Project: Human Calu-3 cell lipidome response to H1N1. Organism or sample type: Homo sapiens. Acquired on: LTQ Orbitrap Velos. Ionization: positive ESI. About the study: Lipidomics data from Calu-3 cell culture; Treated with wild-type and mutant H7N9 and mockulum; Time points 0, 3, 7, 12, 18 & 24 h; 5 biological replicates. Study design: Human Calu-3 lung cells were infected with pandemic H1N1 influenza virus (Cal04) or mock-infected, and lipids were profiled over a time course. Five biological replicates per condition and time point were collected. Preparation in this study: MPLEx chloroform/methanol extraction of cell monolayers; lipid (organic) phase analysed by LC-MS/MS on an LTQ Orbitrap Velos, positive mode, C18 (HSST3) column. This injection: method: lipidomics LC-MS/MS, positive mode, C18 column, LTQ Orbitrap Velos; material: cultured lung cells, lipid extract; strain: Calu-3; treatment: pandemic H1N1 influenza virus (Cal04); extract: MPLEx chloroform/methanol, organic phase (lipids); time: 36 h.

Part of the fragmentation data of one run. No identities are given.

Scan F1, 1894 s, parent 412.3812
strong (>30%): 312.2829
medium (5-30%): 272.2195 255.2225 356.3110

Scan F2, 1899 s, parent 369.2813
strong (>30%): 327.0780 351.2338 85.0354
medium (5-30%): 267.2522 313.0755 281.0158 233.2099 309.1695 352.2069 215.1807 257.1314 285.2209 287.2997 243.1984 259.2214 273.2850 147.0247 203.1835 228.9525 149.1113 311.1673 135.0767

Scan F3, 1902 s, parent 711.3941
strong (>30%): 653.4231 693.4778 675.4889 623.4373
medium (5-30%): 613.6302 683.5598 591.6259 652.7535 508.1844 479.3634 666.5311 519.4866 570.4270 667.2450 657.8893 694.5623 625.9956 581.3204 703.0519 655.3110 647.9686 650.8281

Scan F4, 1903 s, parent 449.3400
strong (>30%): 431.3127 393.1348 432.2147
medium (5-30%): 389.2471 337.2659 413.2904 405.0276 391.1298 407.4209 364.2317 349.1935 375.1143 299.0509 347.0706 308.2681 379.3111 365.0084 391.8686 351.1385 282.8430 378.3734 339.3205

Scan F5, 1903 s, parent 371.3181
strong (>30%): 195.0356
medium (5-30%): 111.0440 129.0546 116.9680 329.0065 310.9961 268.9494 101.0597
weak (<5%): 353.0440

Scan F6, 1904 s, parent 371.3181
strong (>30%): 259.1246
medium (5-30%): 241.1242 355.0709 128.9862 147.0076 328.9778 353.1624
weak (<5%): 194.9948 311.0528

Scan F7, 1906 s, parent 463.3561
strong (>30%): 445.2694 327.2327
medium (5-30%): 407.1561 446.2784 117.0779 370.8959 427.3357 417.4625 255.1713 403.3798 405.1983 359.2080 404.2539 419.0262 301.2883 381.0868 428.2879 357.2125 319.2421 406.0424
weak (<5%): 378.0083 401.0865

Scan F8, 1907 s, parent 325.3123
strong (>30%): 257.2435 307.2916 265.0030
medium (5-30%): 253.3007 289.2377 137.0943 193.1536 267.1770 308.1870 251.1563 151.1216 255.1997 233.1305 139.1436 293.2287 183.0588 297.1069 269.1107 283.0214 191.1858 86.1030 97.0595

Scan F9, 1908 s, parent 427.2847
strong (>30%): 269.1211
medium (5-30%): 287.1460 128.9620 409.2837
weak (<5%): 334.1711 111.0060

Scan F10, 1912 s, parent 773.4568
strong (>30%): 184.0584 755.6405
medium (5-30%): 756.5605 714.4263 383.2145 410.1451 184.9471 688.5017 716.2322 715.3428 507.3400 667.3489 764.3969 489.3272 558.5575 653.3888 597.5853 634.1879 354.2431 513.4229
weak (<5%): 433.4993 308.9695

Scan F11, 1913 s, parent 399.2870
strong (>30%): 299.1262
medium (5-30%): 199.0047 381.3411 255.2609 339.1417
weak (<5%): 273.1981

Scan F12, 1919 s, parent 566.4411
strong (>30%): 369.4167 566.4329 548.4208
medium (5-30%): 549.4532 506.3761 521.8371 531.3763 508.4251 507.4193 482.1141
weak (<5%): 509.3333 481.0788 490.3456 557.5087 523.0710 371.9817 368.7899

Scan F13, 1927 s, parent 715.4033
strong (>30%): 603.2776 659.3402
medium (5-30%): 547.2155 715.4023

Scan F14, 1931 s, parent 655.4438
strong (>30%): 655.4395 599.3687 637.3206
medium (5-30%): 449.2019 638.3758 448.2483 543.2644 447.2269 570.0139 517.4882 593.4468 327.0720 600.0244 529.5378 569.1606 597.3942 383.3467 329.3065 579.6221 595.3153 535.4078 432.2045

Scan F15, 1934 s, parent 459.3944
strong (>30%): 403.3105 441.3235 442.3436
medium (5-30%): 399.1327 307.2608 450.8897 401.3496 361.3589 400.6539 149.0201 385.3823 374.4444 402.3393 284.8760 394.2670 345.2090 311.0765
weak (<5%): 418.0031 414.8561 395.9543 353.0996 428.9409

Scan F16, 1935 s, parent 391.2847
strong (>30%): 279.1193 148.9778
medium (5-30%): 113.0962 261.1006 166.9606

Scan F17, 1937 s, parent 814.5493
strong (>30%): 755.5996 796.6079 716.4561 184.0527 629.6067 596.2990 778.5981
medium (5-30%): 797.7878 607.5752 727.5333 715.4722 753.8989 696.5601 667.5312 642.4557 729.2057 756.3232 605.5071 634.6785 618.4500 209.1030 207.9470

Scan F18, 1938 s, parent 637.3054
strong (>30%): 581.2411 525.1786
medium (5-30%): 393.0851 337.0227 637.3027 184.0729 469.1157

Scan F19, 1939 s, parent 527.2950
strong (>30%): 161.0625 123.0470 395.2157 289.1011 175.1144 143.0520 259.0908 339.1537
medium (5-30%): 105.0365 145.0676 109.0313 175.0779 321.1269 91.0207 159.0199 131.0524 157.1034 177.0126 225.0697 335.1242 140.9767 93.0364

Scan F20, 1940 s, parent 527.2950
strong (>30%): 289.0297 321.1189 395.1342
medium (5-30%): 509.2909 495.2332 413.2488 357.1690 439.1959 259.0718 510.4529
weak (<5%): 143.0465 467.4525 469.3718 465.1032 174.9850

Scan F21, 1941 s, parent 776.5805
strong (>30%): 183.9391 758.6311
medium (5-30%): 591.6323 676.5573 740.7021 733.5343 718.2560 636.5402 717.2749 718.8821 691.6364 759.5890 716.5365
weak (<5%): 745.3605 662.4567 635.4822 706.2865 368.4043 504.4436 568.0876 512.2759 732.9233

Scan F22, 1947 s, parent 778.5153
strong (>30%): 560.4077 760.7462 184.1194
medium (5-30%): 588.4269 370.1525 342.1801 719.6843 735.7255 637.7388 742.6637 720.6243 761.6251 696.7646 691.5138 690.7826 561.5140 496.2356 718.7220 241.1420
weak (<5%): 339.1897 694.1963 717.4178

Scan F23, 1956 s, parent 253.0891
strong (>30%): 235.1278 210.9794 194.9398 192.9101
medium (5-30%): 217.1843 174.9989 59.0676 177.0187 169.0520 207.1869 197.1034 137.0625 141.0392 225.2193 236.1133
weak (<5%): 165.1882 179.1659 151.1142 196.0789 209.0176 161.0819 123.0946

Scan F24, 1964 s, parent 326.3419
strong (>30%): 326.3415
weak (<5%): 233.0358

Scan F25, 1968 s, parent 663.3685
strong (>30%): 605.3132
medium (5-30%): 495.2651 551.3259 527.2994 184.0730 607.3889 399.1480
weak (<5%): 439.1982 617.7917 539.2751 145.1509 243.7655 300.7030 374.0956 314.1183 186.2108 528.4848

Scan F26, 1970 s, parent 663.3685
strong (>30%): 605.4188 607.5649
medium (5-30%): 527.3721 645.1438 646.1903 551.3272 578.1859 627.2945 565.6499
weak (<5%): 621.3204 632.9775 647.0493 606.4967 530.0181

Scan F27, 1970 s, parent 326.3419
strong (>30%): 326.3416
weak (<5%): 266.9883 266.0050 224.9788

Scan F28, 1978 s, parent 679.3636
strong (>30%): 662.4700 661.5140 621.3607
medium (5-30%): 660.6326 184.0945 581.6342 505.7167 543.3528 507.3802 635.0225 594.2219 644.4332 643.3358 618.6663 426.4554 381.0306 482.6571 675.2186 625.2986 424.3356 595.0261 524.5204

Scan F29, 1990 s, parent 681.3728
strong (>30%): 621.3088
medium (5-30%): 262.2523 622.3104 184.0733 377.0934 263.2538 509.1877
weak (<5%): 516.6752 348.1696 605.7474 130.0069 312.9119 576.4339 537.9560 619.8354 137.0937 182.7990

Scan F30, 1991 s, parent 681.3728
strong (>30%): 621.2706 622.4618
medium (5-30%): 663.3888 623.3790 664.3446 637.1805 596.9698 596.2787 607.2956 437.3773 562.5021 594.3732 500.5849 609.4431 235.1308 509.4259 469.2850 620.5563 365.2316 639.2780
weak (<5%): 551.2189 397.2273

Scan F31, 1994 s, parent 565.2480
strong (>30%): 510.2237
medium (5-30%): 509.2018 336.1358 454.1289 272.2781 335.1300
weak (<5%): 271.2026 280.1051 215.0392 279.1245 242.1558 453.1933

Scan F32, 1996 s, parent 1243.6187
strong (>30%): 622.4368 623.4109 621.3589
weak (<5%): 975.0649 454.1329 565.2502 509.2813

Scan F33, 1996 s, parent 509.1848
strong (>30%): 453.0887
medium (5-30%): 222.9873 279.0782
weak (<5%): 397.0249

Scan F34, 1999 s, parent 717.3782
strong (>30%): 662.4670 659.3541 681.5627 281.2188 657.1798 698.5560 361.1140 700.6166
medium (5-30%): 525.8374 661.6218 676.6731

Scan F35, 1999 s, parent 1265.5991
strong (>30%): 644.3261 645.3473 643.3488

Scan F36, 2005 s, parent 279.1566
strong (>30%): 222.9456
medium (5-30%): 205.0348 149.1398 193.0794 215.2366 187.1116 167.0517
weak (<5%): 239.2230 188.8780

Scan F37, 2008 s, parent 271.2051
strong (>30%): 215.0981 159.1486
medium (5-30%): 121.0732 216.0887 209.0648 154.1769 157.1267

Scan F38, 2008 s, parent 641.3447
strong (>30%): 624.3471 585.3066 623.2713 581.4299 584.3831 353.0765
medium (5-30%): 389.2432 349.2875 543.5820 626.1684 313.1144 185.2251

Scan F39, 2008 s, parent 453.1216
strong (>30%): 223.0516 453.1225 397.0597
medium (5-30%): 241.0623 279.1144 159.0803 297.1247 175.0153
weak (<5%): 143.0855 205.0410

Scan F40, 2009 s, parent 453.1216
strong (>30%): 397.0209
medium (5-30%): 222.9802 279.0471

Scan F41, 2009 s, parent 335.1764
strong (>30%): 279.1038 271.2489 243.1569
medium (5-30%): 223.0841 277.1403 213.2440 281.1781 215.1430
weak (<5%): 193.1325 283.1348 204.9603 305.1649

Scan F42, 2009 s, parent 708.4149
strong (>30%): 621.5165 184.0268 338.3029 409.2939 634.7236
medium (5-30%): 442.3719 610.5863 437.0588 650.2416 652.3893 691.5922 311.3636 698.6021 421.4791 455.4840 472.9807 407.2123 636.5222 225.2546 387.2340 690.7821 545.3341

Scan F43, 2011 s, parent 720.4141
strong (>30%): 100.1121 184.0729
medium (5-30%): 621.3093

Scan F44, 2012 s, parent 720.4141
strong (>30%): 622.4554 664.5126 703.5326 480.2215 532.2230 660.0538 477.5005 515.1211
medium (5-30%): 661.5625 183.9383 509.9121 636.4166 462.3178 221.0415 363.3864

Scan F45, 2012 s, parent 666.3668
strong (>30%): 621.3093 509.1848 433.1536
medium (5-30%): 453.1213 279.1141 223.0513 271.2053 335.1766 215.1425
weak (<5%): 377.0912 147.1169 565.2474 397.0599

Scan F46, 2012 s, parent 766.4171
strong (>30%): 128.1068 184.0728 146.1172
medium (5-30%): 668.4692
weak (<5%): 684.2267

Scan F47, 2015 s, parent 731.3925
strong (>30%): 714.4813 512.5786 552.2980 689.8220 643.4172 700.3403 616.9751 569.3722 471.3770
medium (5-30%): 464.2802 183.9256 577.8654

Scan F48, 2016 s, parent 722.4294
strong (>30%): 496.4648 454.4918 664.2819 623.9587 611.5306 580.1329 677.7635 666.2985 517.2472 183.9495 660.7040 637.1198 313.3507 397.2316 663.2480
medium (5-30%): 622.5217 401.3515 629.3848 345.2075 518.0206 421.4758 670.9241

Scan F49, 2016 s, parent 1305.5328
strong (>30%): 685.2590 684.3779
medium (5-30%): 683.3447
weak (<5%): 685.9648 669.2649

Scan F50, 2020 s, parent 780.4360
strong (>30%): 721.5731
medium (5-30%): 524.4483 495.6028 522.5295 656.4144 712.7753 685.1641 763.7684 440.1328 684.2107 682.4889 760.8497 184.1011 562.3767 702.4944 723.7267 453.1916
weak (<5%): 643.1024 683.3003

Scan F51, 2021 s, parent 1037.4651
strong (>30%): 1018.7081 1028.2538 906.2124 785.9915 979.3441 992.8635 782.0447
medium (5-30%): 1010.1393 682.3057 416.3136 1019.4098 976.3420 992.0809 1020.7242 981.5946 952.1428 1004.6926 844.4719 993.9352 934.1294 973.4736 758.3094

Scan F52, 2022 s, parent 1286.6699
strong (>30%): 776.4646 746.6888 1248.6627 1268.5033 340.7400 1102.7089 764.4730 685.3512 1082.9757 882.9952 1156.8813 1096.2084 1239.9120 1106.0905
medium (5-30%): 1112.4258 989.0544 1188.0233 561.3129 981.5916 1251.0828 1201.6538 1119.2417

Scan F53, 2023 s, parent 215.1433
strong (>30%): 159.0570 197.1363
medium (5-30%): 173.1654 155.0940 198.0947 187.1026 179.2126 158.0387 199.9783 154.0091
weak (<5%): 138.1709 115.0635 171.1687 198.8418 121.0949

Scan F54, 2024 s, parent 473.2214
strong (>30%): 361.1923 417.2546 417.1581 473.2207
medium (5-30%): 361.0934 165.0308 147.0204
weak (<5%): 305.1304 305.0334

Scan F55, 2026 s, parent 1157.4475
strong (>30%): 685.2298
medium (5-30%): 1101.3820 684.2343 683.2291 481.0768

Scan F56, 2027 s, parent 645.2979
strong (>30%): 589.1700
medium (5-30%): 627.3111 481.0966

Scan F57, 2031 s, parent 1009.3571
strong (>30%): 953.3619 952.5056
medium (5-30%): 897.3087
weak (<5%): 896.3455

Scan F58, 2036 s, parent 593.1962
strong (>30%): 537.1331 479.0800
medium (5-30%): 285.0059 373.1100 138.9927
weak (<5%): 463.0492 497.0904

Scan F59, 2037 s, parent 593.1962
strong (>30%): 537.1633
medium (5-30%): 575.3612 574.6619
weak (<5%): 505.3307 443.1786

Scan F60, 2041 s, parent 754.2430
strong (>30%): 735.5803 695.6619 184.0457 655.6902 698.3219 736.5436
medium (5-30%): 694.3599 697.6542 710.4568 599.4326 679.6642 669.2023 656.5955 727.1915 717.6329 337.3202 722.3983 554.5318 661.5004 662.3652 631.4738 493.3748

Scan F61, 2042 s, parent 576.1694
strong (>30%): 520.1036 557.6309 558.5382
medium (5-30%): 529.5770 479.1196 481.1786 543.5209 227.0326 488.8432 237.1975 401.2636 319.2413 254.1877 487.3622 478.2410 324.0640 493.3034 220.7605 275.2003 501.1195 490.2929 531.4745

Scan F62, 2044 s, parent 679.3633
strong (>30%): 661.4863 662.5548
medium (5-30%): 622.9750 184.1339 619.5352 541.4189 354.2256 671.0381 521.2041 635.4627 425.4802 218.1573 359.3028 411.2098 597.4523 335.2097 450.8672 255.1809 576.3361 323.3010 660.4582 313.2792

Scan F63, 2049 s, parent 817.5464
strong (>30%): 219.1740 184.0729
medium (5-30%): 163.1119 509.1711 359.2608 339.2861
weak (<5%): 337.2724 381.2401 361.2813 457.2368 120.9657 572.5469 802.0520 467.7577 222.0785 235.2371 453.1031 373.2078 370.8354 685.0904 655.6903
